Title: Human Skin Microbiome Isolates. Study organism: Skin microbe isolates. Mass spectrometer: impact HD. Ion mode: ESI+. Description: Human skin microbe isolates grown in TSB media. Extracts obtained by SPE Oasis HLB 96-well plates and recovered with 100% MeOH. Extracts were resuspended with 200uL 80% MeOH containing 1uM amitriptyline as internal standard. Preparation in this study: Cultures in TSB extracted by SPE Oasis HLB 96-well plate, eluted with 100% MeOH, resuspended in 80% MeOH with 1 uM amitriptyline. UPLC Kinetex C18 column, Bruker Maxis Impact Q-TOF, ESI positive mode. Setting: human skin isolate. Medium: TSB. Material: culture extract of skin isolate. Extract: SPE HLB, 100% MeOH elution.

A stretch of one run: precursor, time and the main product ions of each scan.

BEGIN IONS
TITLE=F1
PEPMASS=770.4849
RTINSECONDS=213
171.128 4
197.109 3
199.125 8
217.116 3
245.113 6
279.158 4
342.172 4
360.184 5
376.216 13
473.272 100
474.275 30
475.277 4
572.343 5
770.485 4
END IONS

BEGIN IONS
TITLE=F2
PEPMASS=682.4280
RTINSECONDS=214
86.064 58
183.129 57
185.145 71
211.126 76
213.142 42
229.138 52
231.154 100
245.113 31
324.218 41
360.184 42
441.301 69
510.801 64
511.302 40
567.343 42
END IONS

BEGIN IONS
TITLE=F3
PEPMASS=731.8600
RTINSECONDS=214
70.031 13
169.112 49
197.109 45
217.116 15
226.138 22
231.154 17
263.125 100
264.128 20
310.201 13
559.328 21
615.871 23
616.371 17
672.413 12
714.385 14
END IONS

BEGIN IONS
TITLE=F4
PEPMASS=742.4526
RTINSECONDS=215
155.058 51
183.129 76
189.067 94
211.126 100
229.138 25
231.154 34
324.218 45
399.196 24
441.302 87
442.305 25
473.272 62
512.284 32
625.371 30
742.452 44
END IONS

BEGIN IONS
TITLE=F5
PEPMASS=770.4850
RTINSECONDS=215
197.109 4
199.125 11
217.116 4
245.113 6
263.125 5
279.157 4
342.171 5
360.183 8
376.215 12
473.272 100
474.275 29
475.277 5
572.344 5
770.481 4
END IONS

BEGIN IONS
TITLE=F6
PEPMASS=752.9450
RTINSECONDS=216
195.093 2
197.109 2
211.127 2
263.125 30
264.129 5
360.183 100
361.187 24
362.189 3
459.256 3
638.352 4
751.438 5
END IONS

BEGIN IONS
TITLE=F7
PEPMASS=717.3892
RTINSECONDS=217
169.112 20
245.098 100
246.102 13
310.129 16
381.206 27
409.202 59
410.205 14
455.261 16
480.278 15
508.273 50
509.277 16
583.323 54
584.326 20
607.346 15
END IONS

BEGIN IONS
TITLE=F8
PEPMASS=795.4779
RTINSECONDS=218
86.064 34
183.129 36
189.067 37
199.089 26
211.127 40
227.085 25
231.154 68
280.152 45
326.161 34
393.242 39
441.302 52
478.262 26
680.394 28
795.478 100
END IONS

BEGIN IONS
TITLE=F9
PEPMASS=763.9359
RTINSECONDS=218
70.030 6
86.064 5
183.129 20
211.126 21
263.125 27
360.183 100
361.187 24
382.168 5
658.867 5
707.392 46
707.894 42
708.396 21
708.896 7
763.935 27
END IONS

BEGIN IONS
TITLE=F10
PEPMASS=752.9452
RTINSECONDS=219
70.030 2
189.068 2
195.094 2
197.109 2
211.126 2
263.125 32
264.128 5
308.187 2
360.183 100
361.187 24
362.189 3
459.256 3
638.351 4
751.437 5
END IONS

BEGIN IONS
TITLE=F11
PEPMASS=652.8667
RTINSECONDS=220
116.043 40
169.112 51
227.086 23
310.129 38
342.172 39
381.206 55
409.202 100
455.261 45
480.278 22
508.273 76
509.277 22
583.323 69
584.326 24
607.345 22
END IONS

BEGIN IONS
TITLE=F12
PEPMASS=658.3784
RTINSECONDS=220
70.031 11
120.053 8
169.112 9
183.128 8
211.127 8
245.098 100
246.101 12
342.172 21
427.264 9
455.262 20
472.288 9
583.323 38
584.325 15
638.352 8
END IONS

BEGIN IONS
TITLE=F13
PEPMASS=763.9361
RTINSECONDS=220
70.030 6
86.064 7
183.129 22
189.067 31
211.126 23
263.125 30
360.183 100
361.187 23
382.166 6
707.393 46
707.894 37
708.397 21
708.896 6
763.936 26
END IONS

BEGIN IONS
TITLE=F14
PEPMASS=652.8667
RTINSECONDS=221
116.043 41
169.112 53
226.102 21
227.087 25
310.129 41
342.172 46
381.206 58
409.202 100
410.204 24
455.261 46
508.273 69
509.276 21
583.323 67
584.325 25
END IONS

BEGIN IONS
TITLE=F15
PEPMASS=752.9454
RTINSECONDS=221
70.031 3
183.129 3
189.067 9
195.094 3
211.126 4
263.125 31
264.129 6
360.184 100
361.187 23
362.190 3
459.254 3
555.267 3
638.355 3
751.433 5
END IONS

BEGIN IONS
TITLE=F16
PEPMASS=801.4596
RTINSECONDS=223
169.111 72
183.129 35
189.067 20
197.109 16
211.126 31
338.125 49
342.229 73
343.232 15
409.202 53
410.205 14
437.197 100
438.200 25
550.285 33
607.311 15
END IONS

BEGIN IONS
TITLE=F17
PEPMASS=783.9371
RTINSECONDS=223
86.064 21
199.088 33
211.126 23
227.086 100
263.127 44
340.177 41
360.183 30
397.239 44
441.303 40
455.260 21
473.273 52
489.234 81
496.309 55
583.323 55
END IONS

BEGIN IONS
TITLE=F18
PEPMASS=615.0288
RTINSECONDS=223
86.064 40
116.043 100
120.053 50
183.128 33
189.068 33
217.116 36
226.102 34
227.086 58
245.113 46
342.172 97
427.262 38
455.262 73
583.324 81
584.326 34
END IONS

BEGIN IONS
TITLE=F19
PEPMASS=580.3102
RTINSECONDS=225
70.030 46
86.064 88
118.059 43
167.059 26
169.111 100
195.057 32
197.110 28
213.070 23
231.155 63
241.068 23
338.126 23
424.207 39
433.874 21
500.285 38
END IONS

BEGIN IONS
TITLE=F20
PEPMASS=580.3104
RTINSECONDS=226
70.031 45
84.012 18
86.064 77
118.059 35
167.058 20
169.112 100
195.057 27
197.108 25
213.069 26
231.154 45
338.125 23
424.207 37
478.228 19
500.284 29
END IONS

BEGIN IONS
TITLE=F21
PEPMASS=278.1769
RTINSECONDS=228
91.023 46
105.041 55
117.042 66
155.062 39
178.057 29
179.064 33
191.066 100
192.071 25
203.067 30
204.074 33
205.082 53
218.091 64
233.116 71
278.177 34
END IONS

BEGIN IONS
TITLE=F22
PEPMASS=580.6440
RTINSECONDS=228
70.030 59
84.012 24
86.064 100
118.058 44
120.052 24
167.060 25
169.112 100
195.057 33
213.069 23
229.139 31
231.153 35
263.126 22
424.207 35
500.284 21
END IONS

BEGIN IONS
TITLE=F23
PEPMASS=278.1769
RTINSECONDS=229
91.023 43
105.041 55
117.042 66
155.062 41
178.057 29
179.064 35
191.066 100
192.071 26
203.067 30
204.074 31
205.082 54
218.092 68
233.116 84
278.177 37
END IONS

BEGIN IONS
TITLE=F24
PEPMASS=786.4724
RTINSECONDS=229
86.064 46
183.129 74
197.073 46
211.126 85
231.154 77
316.154 39
324.218 48
344.151 66
360.184 26
393.243 35
421.238 26
441.207 42
441.301 100
554.296 47
END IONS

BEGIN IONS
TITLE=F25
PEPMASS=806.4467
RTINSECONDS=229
120.053 5
189.066 6
229.137 5
245.114 4
263.125 20
306.169 9
360.183 81
361.185 10
376.216 8
473.271 44
474.275 10
707.375 13
708.378 5
806.446 100
END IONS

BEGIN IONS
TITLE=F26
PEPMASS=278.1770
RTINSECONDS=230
91.023 47
105.040 54
117.042 61
129.043 25
155.062 35
178.057 26
179.064 35
191.066 100
203.067 27
204.074 32
205.082 50
218.091 59
233.116 64
278.177 29
END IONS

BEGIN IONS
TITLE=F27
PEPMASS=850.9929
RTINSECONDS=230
169.112 57
183.128 20
211.126 24
231.154 57
338.125 37
381.206 21
409.202 100
410.206 22
437.198 84
441.302 35
508.273 74
509.278 21
550.286 37
607.343 33
END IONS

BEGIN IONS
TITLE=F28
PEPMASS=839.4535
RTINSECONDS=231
169.112 16
227.086 21
310.129 16
381.206 29
409.202 74
410.205 18
480.278 22
489.234 30
508.273 100
509.276 28
583.323 49
584.325 17
607.344 41
608.347 16
END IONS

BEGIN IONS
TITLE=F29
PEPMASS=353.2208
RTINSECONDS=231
84.048 7
107.056 5
112.058 6
181.114 5
197.159 9
198.142 14
211.031 6
229.045 9
248.196 6
264.196 6
298.244 6
351.170 13
351.205 32
353.220 100
END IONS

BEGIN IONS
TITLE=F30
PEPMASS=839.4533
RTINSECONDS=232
169.111 24
227.087 26
310.129 20
381.206 38
409.202 86
410.205 17
455.262 16
480.278 28
489.235 30
508.274 100
509.277 27
583.323 50
584.324 20
607.345 42
END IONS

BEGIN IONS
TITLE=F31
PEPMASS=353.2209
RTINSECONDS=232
84.048 32
113.041 12
115.057 11
120.053 19
156.116 11
197.155 23
198.142 41
215.167 16
223.119 11
229.045 11
264.197 11
281.217 15
351.203 61
353.220 100
END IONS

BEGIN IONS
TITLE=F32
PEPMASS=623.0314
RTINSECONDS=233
189.067 15
229.138 7
331.944 10
351.951 7
393.964 22
413.972 13
415.967 14
455.982 16
475.990 21
477.986 37
540.004 90
541.008 10
558.015 28
623.032 100
END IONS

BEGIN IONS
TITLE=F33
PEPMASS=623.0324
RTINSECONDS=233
189.067 15
289.931 9
331.944 14
351.950 9
393.964 24
413.971 17
415.966 15
455.982 20
475.990 21
477.985 41
540.005 100
541.005 12
558.015 32
623.032 96
END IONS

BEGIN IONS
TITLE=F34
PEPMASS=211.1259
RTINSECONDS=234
70.030 55
86.064 35
98.030 54
111.998 12
114.063 29
138.102 61
153.043 13
154.050 100
155.132 15
166.102 10
167.037 9
183.128 37
194.094 10
211.126 77
END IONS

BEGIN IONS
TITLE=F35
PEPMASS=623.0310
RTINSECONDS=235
189.067 9
289.931 7
331.945 13
351.952 10
393.964 23
413.971 16
415.966 15
455.984 20
475.991 24
477.986 40
540.004 100
541.009 10
558.016 31
623.032 96
END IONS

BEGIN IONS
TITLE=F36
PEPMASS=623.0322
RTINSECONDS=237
189.067 19
331.944 12
351.952 9
393.963 21
413.971 14
415.967 12
455.983 17
457.980 8
475.990 22
477.984 38
540.004 100
541.007 11
558.015 34
623.032 99
END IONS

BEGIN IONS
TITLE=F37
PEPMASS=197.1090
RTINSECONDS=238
70.031 50
72.046 22
92.989 6
98.029 45
100.045 11
111.998 9
124.085 44
141.113 13
153.042 12
154.050 100
169.111 26
183.074 6
195.095 13
197.109 51
END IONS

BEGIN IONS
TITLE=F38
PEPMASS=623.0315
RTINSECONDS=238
189.067 18
289.930 8
331.944 13
351.951 9
393.964 24
413.970 17
415.966 13
455.984 20
475.990 23
477.985 42
540.004 96
541.006 10
558.014 32
623.032 100
END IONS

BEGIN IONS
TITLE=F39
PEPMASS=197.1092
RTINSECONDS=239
70.030 31
72.047 18
98.029 64
111.998 7
124.085 43
125.044 11
137.045 7
141.114 11
149.085 8
153.043 15
154.050 100
155.054 7
169.112 31
197.108 56
END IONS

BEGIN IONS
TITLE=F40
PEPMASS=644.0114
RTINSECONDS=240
70.031 45
86.064 31
110.041 30
115.060 36
120.053 65
129.076 38
189.068 53
283.098 44
369.145 100
385.143 35
455.184 79
485.195 30
541.221 43
644.011 67
END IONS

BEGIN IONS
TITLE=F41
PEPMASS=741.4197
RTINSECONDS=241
183.129 3
227.101 10
231.154 5
255.098 49
256.101 7
283.095 100
284.098 18
380.153 99
381.156 26
382.158 4
465.245 10
493.241 27
494.243 9
606.327 5
END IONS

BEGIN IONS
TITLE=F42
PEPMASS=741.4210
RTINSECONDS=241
183.129 3
211.126 3
227.101 13
231.154 4
255.098 50
256.101 8
283.095 100
284.098 19
380.153 92
381.155 23
465.244 10
493.241 24
494.244 9
606.328 4
END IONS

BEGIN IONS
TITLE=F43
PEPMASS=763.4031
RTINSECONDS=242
189.067 4
283.096 3
364.213 5
380.151 4
463.284 19
464.290 5
551.241 4
618.329 4
646.321 6
664.333 14
665.336 5
745.393 12
746.393 5
763.402 100
END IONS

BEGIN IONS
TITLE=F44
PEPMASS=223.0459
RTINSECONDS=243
132.990 4
151.000 10
169.012 7
190.981 62
191.980 9
192.979 7
194.976 4
196.957 5
207.014 58
208.014 8
208.993 100
209.994 14
210.993 8
214.969 3
END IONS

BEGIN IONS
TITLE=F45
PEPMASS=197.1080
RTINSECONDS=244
70.030 45
72.046 19
98.007 10
98.029 33
100.046 16
111.999 9
124.085 29
125.089 8
126.002 16
141.114 9
153.043 15
154.050 100
169.110 25
197.106 52
END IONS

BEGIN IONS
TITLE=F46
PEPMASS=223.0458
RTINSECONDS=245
112.000 7
130.977 7
148.989 7
154.038 7
169.015 9
181.057 8
190.981 41
191.982 15
192.979 6
207.013 56
208.012 13
208.992 100
209.992 20
210.991 9
END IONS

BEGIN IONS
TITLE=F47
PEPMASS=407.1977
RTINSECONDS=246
86.064 1
202.020 1
244.028 1
263.065 1
293.091 1
308.112 1
322.130 1
333.161 1
335.100 1
350.125 1
351.132 15
352.136 3
405.250 1
407.197 100
END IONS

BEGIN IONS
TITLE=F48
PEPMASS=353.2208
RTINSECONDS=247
84.049 13
115.057 9
117.029 8
130.976 9
148.988 10
197.157 7
198.141 14
208.095 32
215.168 7
254.103 26
259.155 10
335.209 15
351.206 28
353.221 100
END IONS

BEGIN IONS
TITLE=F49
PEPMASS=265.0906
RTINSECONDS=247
70.030 27
84.048 78
112.057 28
128.091 56
130.976 15
138.102 19
153.118 21
156.116 37
181.114 26
197.157 61
198.141 100
199.143 20
215.168 29
265.091 49
END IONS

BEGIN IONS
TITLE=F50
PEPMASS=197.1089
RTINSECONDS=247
70.030 51
72.048 7
98.030 58
100.046 12
124.085 31
126.050 8
141.114 19
149.084 7
153.043 14
154.050 100
155.055 12
169.111 32
180.079 8
197.109 43
END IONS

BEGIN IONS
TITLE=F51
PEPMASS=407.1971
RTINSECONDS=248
70.030 1
120.055 2
129.075 2
244.026 2
263.065 2
265.090 1
308.109 1
335.049 2
350.130 1
351.132 15
352.135 3
405.213 1
405.257 3
407.197 100
END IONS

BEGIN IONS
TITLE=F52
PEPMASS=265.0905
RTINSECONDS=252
70.031 26
84.048 81
112.059 29
128.093 52
130.975 23
139.085 25
148.989 25
153.116 23
156.116 35
181.112 38
197.156 30
198.141 100
215.168 25
265.089 24
END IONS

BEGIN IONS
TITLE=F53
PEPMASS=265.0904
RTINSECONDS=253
70.030 22
84.048 72
112.058 19
128.091 62
130.974 18
138.104 15
139.087 17
153.115 31
156.116 30
181.113 33
197.156 37
198.141 100
215.168 30
265.089 16
END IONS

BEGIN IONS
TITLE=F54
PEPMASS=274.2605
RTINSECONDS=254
88.044 10
102.062 5
105.039 2
106.057 11
107.056 2
130.974 3
148.992 3
205.081 2
230.230 4
256.248 15
274.260 100
END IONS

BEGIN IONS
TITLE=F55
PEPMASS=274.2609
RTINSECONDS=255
88.043 10
102.062 6
105.040 4
106.057 9
109.036 2
111.014 4
112.963 2
130.975 3
148.987 7
230.229 7
233.113 2
256.249 21
257.246 3
274.260 100
END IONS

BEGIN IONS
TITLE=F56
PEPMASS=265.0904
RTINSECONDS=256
70.030 23
84.049 60
112.059 15
128.091 39
130.976 14
139.088 12
148.989 13
153.114 12
156.118 11
167.000 12
181.115 11
197.156 34
198.140 100
215.171 14
END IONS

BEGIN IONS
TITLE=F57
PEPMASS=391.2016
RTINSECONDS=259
93.041 2
107.018 2
120.054 3
130.975 5
148.990 3
161.079 2
197.105 2
205.021 2
216.028 2
233.145 2
239.996 6
258.007 5
389.213 43
391.201 100
END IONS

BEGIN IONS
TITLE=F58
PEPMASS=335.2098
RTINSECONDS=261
91.021 4
105.041 4
106.037 3
130.976 5
145.076 3
148.987 4
171.046 3
174.107 18
220.115 12
221.120 3
245.087 5
317.200 7
333.193 7
335.209 100
END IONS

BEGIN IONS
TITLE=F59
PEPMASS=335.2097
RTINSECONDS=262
84.047 4
130.975 9
136.034 3
148.987 6
164.070 4
165.075 7
174.107 16
220.116 13
221.120 4
303.113 3
317.200 5
333.157 4
333.191 9
335.209 100
END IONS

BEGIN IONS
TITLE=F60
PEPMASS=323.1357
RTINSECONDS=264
86.063 8
98.951 7
107.058 5
115.012 5
130.977 22
148.987 7
205.022 14
233.019 9
245.090 5
251.114 18
252.114 7
321.193 10
323.136 100
END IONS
